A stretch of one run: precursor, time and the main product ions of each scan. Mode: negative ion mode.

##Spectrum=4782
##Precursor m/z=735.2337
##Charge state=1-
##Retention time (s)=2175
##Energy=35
# m/z	相対強度
631.306	33
649.288	75
691.229	100
//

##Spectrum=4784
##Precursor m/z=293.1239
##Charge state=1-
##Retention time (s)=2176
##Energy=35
# m/z	相対強度
85.074	4
101.021	4
113.026	7
131.078	100
172.999	7
178.900	3
//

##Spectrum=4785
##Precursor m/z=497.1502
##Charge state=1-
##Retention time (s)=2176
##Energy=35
# m/z	相対強度
173.123	26
245.005	4
275.129	17
335.096	100
437.283	5
453.318	53
479.390	6
//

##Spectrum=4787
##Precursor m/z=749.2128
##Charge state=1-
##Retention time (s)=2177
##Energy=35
# m/z	相対強度
221.036	9
304.701	5
381.183	16
441.185	6
442.778	10
527.056	4
544.829	4
687.087	4
705.243	100
//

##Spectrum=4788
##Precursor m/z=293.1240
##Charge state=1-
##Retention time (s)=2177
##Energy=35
# m/z	相対強度
84.973	4
112.984	6
118.919	6
131.028	100
173.089	6
//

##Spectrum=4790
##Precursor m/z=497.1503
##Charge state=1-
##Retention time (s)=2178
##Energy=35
# m/z	相対強度
173.124	30
179.045	4
245.021	6
275.154	17
335.157	100
415.338	4
453.314	59
479.338	3
//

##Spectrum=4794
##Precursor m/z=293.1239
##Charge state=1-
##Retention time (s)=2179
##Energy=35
# m/z	相対強度
100.933	5
113.035	8
118.991	4
130.966	100
173.127	10
//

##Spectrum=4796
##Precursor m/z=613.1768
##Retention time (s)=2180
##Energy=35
# m/z	相対強度
284.923	4
311.167	5
436.163	5
437.286	7
451.180	100
463.561	4
484.425	3
551.002	4
569.267	31
594.435	6
595.339	11
//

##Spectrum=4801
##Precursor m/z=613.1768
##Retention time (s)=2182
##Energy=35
# m/z	相対強度
311.123	5
450.713	16
451.335	100
551.536	5
569.263	13
595.453	6
//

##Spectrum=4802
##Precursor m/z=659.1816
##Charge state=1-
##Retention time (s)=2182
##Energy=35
# m/z	相対強度
250.993	12
293.021	17
341.242	38
430.229	18
479.372	16
483.373	35
485.143	50
497.318	42
503.331	100
509.323	19
514.434	13
521.340	13
523.400	21
530.344	12
543.388	23
579.448	13
596.154	30
614.552	40
615.398	25
623.172	26
640.534	45
641.490	56
//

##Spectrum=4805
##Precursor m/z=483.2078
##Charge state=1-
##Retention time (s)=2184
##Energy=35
# m/z	相対強度
156.910	10
159.056	5
160.937	15
174.905	42
196.807	6
201.109	9
239.069	12
243.079	6
289.130	10
307.236	100
347.294	5
365.205	13
367.111	9
377.316	6
403.383	9
412.161	11
421.334	9
423.263	86
437.323	26
439.143	28
447.276	13
465.317	87
//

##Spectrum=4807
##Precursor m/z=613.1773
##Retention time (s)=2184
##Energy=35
# m/z	相対強度
310.213	3
448.387	5
449.194	3
451.246	100
493.387	6
551.254	8
568.332	7
569.369	33
594.584	5
595.536	8
598.735	4
//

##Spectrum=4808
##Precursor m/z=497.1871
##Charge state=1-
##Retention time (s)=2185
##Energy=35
# m/z	相対強度
173.053	28
245.014	5
275.161	20
335.109	100
453.173	57
479.244	4
//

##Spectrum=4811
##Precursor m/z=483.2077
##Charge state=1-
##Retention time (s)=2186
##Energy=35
# m/z	相対強度
156.950	8
158.874	5
160.997	19
163.097	4
175.012	47
233.201	4
239.220	10
307.299	85
321.344	5
350.094	4
357.161	10
365.256	23
403.355	4
421.304	8
423.349	46
435.185	15
437.253	21
439.271	30
445.678	6
447.327	8
465.331	100
467.083	5
//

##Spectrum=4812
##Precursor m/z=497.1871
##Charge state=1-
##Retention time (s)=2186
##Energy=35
# m/z	相対強度
173.104	30
244.988	6
275.137	22
335.085	100
453.212	63
//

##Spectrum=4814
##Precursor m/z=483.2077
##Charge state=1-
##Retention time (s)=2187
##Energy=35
# m/z	相対強度
146.043	5
160.076	4
161.078	38
174.959	13
189.108	78
203.143	37
221.096	10
277.140	4
305.216	100
323.196	19
439.308	7
441.080	3
457.288	5
466.333	6
467.369	21
//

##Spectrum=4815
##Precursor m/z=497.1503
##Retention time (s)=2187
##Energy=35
# m/z	相対強度
173.035	36
245.008	8
275.138	23
335.128	100
453.224	39
//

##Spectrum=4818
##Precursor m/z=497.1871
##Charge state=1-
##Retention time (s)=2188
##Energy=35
# m/z	相対強度
173.108	40
245.061	7
275.165	28
335.142	100
453.266	37
//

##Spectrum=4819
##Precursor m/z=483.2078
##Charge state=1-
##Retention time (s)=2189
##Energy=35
# m/z	相対強度
146.076	6
160.088	4
161.018	31
175.137	7
189.125	86
201.115	3
203.161	37
221.159	10
229.164	3
277.115	6
295.163	3
305.230	100
323.195	22
438.781	4
439.436	4
457.427	12
466.239	6
467.318	28
//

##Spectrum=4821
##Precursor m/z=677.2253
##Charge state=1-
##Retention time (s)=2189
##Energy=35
# m/z	相対強度
220.933	3
304.900	3
515.326	4
633.291	100
639.272	8
641.245	4
659.409	5
//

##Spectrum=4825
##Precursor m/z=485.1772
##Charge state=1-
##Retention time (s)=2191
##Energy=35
# m/z	相対強度
145.027	3
146.049	4
160.038	4
161.071	34
175.044	10
189.038	76
203.141	40
221.159	12
229.084	5
277.215	3
305.177	100
323.190	28
439.425	4
457.389	14
467.216	27
//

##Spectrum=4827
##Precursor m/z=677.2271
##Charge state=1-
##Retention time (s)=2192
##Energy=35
# m/z	相対強度
221.055	9
243.146	3
305.086	9
323.026	4
395.120	5
633.373	100
639.355	24
641.315	10
659.138	5
//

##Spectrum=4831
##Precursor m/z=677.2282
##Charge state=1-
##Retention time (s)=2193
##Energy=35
# m/z	相対強度
221.025	9
233.086	7
305.123	4
323.140	5
383.225	11
395.070	4
479.214	3
485.213	4
515.365	3
553.275	3
633.361	100
639.310	34
641.348	15
645.995	3
654.873	3
659.192	5
//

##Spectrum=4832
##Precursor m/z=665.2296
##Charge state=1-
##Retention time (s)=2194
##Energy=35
# m/z	相対強度
221.145	13
245.061	4
250.758	6
305.050	3
323.236	9
341.180	51
383.223	100
384.265	5
413.439	5
431.276	8
443.154	6
485.148	4
503.231	25
527.060	8
545.250	51
569.310	8
579.199	5
587.240	8
618.333	4
621.198	13
646.778	12
647.542	10
//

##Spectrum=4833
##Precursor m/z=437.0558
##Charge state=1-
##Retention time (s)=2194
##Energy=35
# m/z	相対強度
242.967	100
//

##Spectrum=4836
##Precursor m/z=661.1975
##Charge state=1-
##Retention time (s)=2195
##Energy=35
# m/z	相対強度
217.234	16
220.967	57
245.073	11
305.139	17
323.138	11
379.200	26
397.246	27
409.242	13
455.176	20
485.239	38
499.266	81
541.350	15
551.212	32
557.389	19
560.557	15
593.255	47
599.259	77
615.588	21
617.269	100
624.428	11
625.373	25
643.236	45
//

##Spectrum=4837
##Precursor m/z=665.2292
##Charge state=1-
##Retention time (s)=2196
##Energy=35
# m/z	相対強度
221.077	12
233.055	5
244.957	5
251.026	8
287.228	6
323.111	15
341.086	36
383.220	100
384.359	6
413.236	6
443.193	5
480.388	7
485.217	17
503.253	28
505.415	6
545.270	44
569.465	10
587.333	13
591.406	5
620.985	5
629.279	6
647.373	5
//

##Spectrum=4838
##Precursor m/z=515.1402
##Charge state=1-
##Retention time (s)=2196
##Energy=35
# m/z	相対強度
157.192	5
173.088	6
174.961	11
177.096	49
192.909	27
195.223	4
217.080	10
235.056	10
243.203	5
277.202	15
318.828	4
337.194	100
339.175	14
340.372	5
353.161	9
354.355	3
355.157	12
357.152	7
449.660	6
471.294	50
479.250	12
497.220	25
//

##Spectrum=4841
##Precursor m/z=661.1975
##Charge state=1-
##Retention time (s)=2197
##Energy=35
# m/z	相対強度
221.147	32
227.129	8
241.188	14
245.145	16
283.323	9
305.129	22
323.060	11
337.203	8
379.309	34
421.066	18
463.240	7
481.216	11
484.810	15
485.494	8
499.280	100
517.146	26
554.258	7
593.177	29
599.228	34
617.317	90
639.590	8
642.660	13
//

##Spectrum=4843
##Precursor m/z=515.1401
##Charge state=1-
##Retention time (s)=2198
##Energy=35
# m/z	相対強度
172.946	10
175.015	14
177.090	49
192.981	31
194.973	5
215.155	3
217.170	9
234.896	6
249.212	4
276.951	23
303.843	3
337.135	100
339.189	20
355.027	22
357.202	4
417.172	3
429.141	5
453.253	3
471.311	56
479.302	18
483.323	3
497.276	36
//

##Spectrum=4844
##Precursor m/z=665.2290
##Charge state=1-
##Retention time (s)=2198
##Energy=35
# m/z	相対強度
221.032	18
245.075	4
250.967	12
263.056	4
281.195	4
323.211	15
341.118	43
383.232	100
403.082	4
413.229	11
431.358	4
443.272	7
485.102	12
503.268	25
505.656	4
545.304	51
569.336	17
587.336	11
619.383	8
621.245	16
635.626	4
647.180	18
//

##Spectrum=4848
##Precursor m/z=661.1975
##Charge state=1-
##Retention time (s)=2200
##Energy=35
# m/z	相対強度
193.026	28
217.142	36
220.994	25
228.994	15
244.833	22
305.189	32
323.054	34
379.251	21
383.071	15
397.200	20
455.201	23
473.254	13
485.211	26
498.465	31
499.344	57
501.164	16
517.227	49
593.374	100
599.243	24
617.185	56
625.200	17
643.399	19
//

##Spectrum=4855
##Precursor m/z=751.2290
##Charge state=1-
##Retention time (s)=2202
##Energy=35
# m/z	相対強度
707.313	100
//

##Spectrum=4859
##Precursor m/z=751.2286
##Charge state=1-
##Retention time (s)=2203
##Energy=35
# m/z	相対強度
707.303	100
//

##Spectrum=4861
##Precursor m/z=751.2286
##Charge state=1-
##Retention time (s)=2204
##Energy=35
# m/z	相対強度
708.255	100
//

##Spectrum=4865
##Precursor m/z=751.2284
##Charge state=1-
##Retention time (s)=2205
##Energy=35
# m/z	相対強度
707.343	100
//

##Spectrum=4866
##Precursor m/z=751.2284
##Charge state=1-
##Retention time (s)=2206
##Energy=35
# m/z	相対強度
708.284	100
//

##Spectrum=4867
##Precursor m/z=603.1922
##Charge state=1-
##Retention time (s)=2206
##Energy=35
# m/z	相対強度
413.232	14
431.148	100
465.307	3
585.313	17
//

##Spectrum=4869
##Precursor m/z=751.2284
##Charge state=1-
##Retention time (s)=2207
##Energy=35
# m/z	相対強度
707.424	5
708.325	14
709.365	100
//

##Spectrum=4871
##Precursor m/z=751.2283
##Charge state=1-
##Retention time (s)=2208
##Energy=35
# m/z	相対強度
708.293	100
//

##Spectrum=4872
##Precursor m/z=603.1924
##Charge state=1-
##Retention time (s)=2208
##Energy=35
# m/z	相対強度
413.153	13
431.173	100
465.249	4
585.230	14
//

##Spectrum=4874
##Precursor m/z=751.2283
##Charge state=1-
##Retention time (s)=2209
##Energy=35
# m/z	相対強度
707.369	5
708.339	11
709.436	100
//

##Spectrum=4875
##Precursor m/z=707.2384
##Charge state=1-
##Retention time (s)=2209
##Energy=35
# m/z	相対強度
341.188	8
353.155	16
383.269	4
459.350	7
485.274	15
487.292	7
503.309	77
505.428	10
521.285	5
545.396	7
547.345	6
563.416	6
575.505	5
603.356	3
617.211	4
621.329	18
647.293	96
663.313	8
665.380	100
666.440	3
689.337	6
//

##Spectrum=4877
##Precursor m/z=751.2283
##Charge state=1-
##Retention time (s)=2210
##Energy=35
# m/z	相対強度
707.284	6
709.285	100
//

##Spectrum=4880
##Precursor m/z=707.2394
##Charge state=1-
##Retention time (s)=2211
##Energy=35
# m/z	相対強度
341.248	7
353.084	7
459.282	11
485.289	15
503.333	65
505.343	14
545.256	8
547.273	10
603.052	3
617.175	6
621.363	23
647.352	90
663.322	6
665.389	100
666.291	4
//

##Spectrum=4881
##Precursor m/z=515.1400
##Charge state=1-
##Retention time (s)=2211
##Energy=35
# m/z	相対強度
173.045	4
175.075	5
177.075	39
193.065	22
214.970	7
217.136	10
235.076	5
259.226	4
277.112	14
319.079	4
335.112	4
337.249	100
339.243	16
353.013	10
355.189	17
357.236	8
395.334	22
424.875	4
427.314	4
429.063	6
471.353	80
497.128	25
//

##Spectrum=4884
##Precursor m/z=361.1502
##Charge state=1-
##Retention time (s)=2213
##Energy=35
# m/z	相対強度
181.138	39
183.070	18
199.129	3
329.219	43
343.263	100
//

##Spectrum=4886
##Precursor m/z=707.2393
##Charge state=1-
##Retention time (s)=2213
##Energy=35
# m/z	相対強度
341.289	4
353.111	18
459.264	6
485.342	17
487.352	4
503.290	69
505.333	11
521.242	5
545.338	8
547.283	8
563.251	3
617.168	8
621.400	14
647.288	94
663.387	4
665.344	100
666.475	6
689.287	5
//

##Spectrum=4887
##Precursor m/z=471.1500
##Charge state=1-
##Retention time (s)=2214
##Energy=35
# m/z	相対強度
263.182	100
424.754	11
//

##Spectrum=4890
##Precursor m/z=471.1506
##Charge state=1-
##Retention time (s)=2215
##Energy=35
# m/z	相対強度
263.215	100
424.923	12
//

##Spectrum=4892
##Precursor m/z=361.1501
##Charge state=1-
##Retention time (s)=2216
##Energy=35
# m/z	相対強度
167.162	4
181.075	32
183.022	18
317.299	6
329.287	57
343.194	100
//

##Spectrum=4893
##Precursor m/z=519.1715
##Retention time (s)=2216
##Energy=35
# m/z	相対強度
343.184	100
457.328	7
475.314	12
501.280	15
//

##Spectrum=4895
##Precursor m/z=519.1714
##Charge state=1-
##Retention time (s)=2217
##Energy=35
# m/z	相対強度
343.186	100
457.340	10
475.310	12
501.263	12
//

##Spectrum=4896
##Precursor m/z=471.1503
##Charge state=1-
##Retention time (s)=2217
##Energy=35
# m/z	相対強度
263.164	100
424.785	9
//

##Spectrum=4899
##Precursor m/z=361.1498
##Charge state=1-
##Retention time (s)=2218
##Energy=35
# m/z	相対強度
167.119	13
181.017	39
183.150	24
199.026	3
211.162	4
317.236	7
329.220	100
343.188	97
//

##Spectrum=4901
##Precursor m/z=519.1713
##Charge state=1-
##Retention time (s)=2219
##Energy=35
# m/z	相対強度
343.203	100
457.224	8
475.284	13
501.253	12
//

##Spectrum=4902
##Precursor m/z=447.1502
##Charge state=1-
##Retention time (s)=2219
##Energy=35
# m/z	相対強度
401.206	100
//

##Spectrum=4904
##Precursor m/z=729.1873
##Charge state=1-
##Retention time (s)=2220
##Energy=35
# m/z	相対強度
567.226	100
609.294	4
//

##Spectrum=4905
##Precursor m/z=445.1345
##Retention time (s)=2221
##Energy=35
# m/z	相対強度
147.084	5
156.950	16
159.021	10
175.030	24
177.139	7
201.025	8
217.027	19
219.139	4
239.051	5
275.296	5
277.084	36
280.951	10
283.212	29
310.893	6
313.212	5
323.281	4
337.254	100
380.895	6
385.394	14
399.316	12
426.249	6
427.279	24
//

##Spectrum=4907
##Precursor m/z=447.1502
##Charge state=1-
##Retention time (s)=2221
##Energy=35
# m/z	相対強度
401.196	100
//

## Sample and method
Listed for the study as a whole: Petroselinum crispum, blank sample
MS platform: LTQ-FT (Thermo Fisher Scientific)
This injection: tissue: root; treatment: cultivation shelf grown, 34S labeled; cultivar: Paramount
Data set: LC-MS analysis of parsley
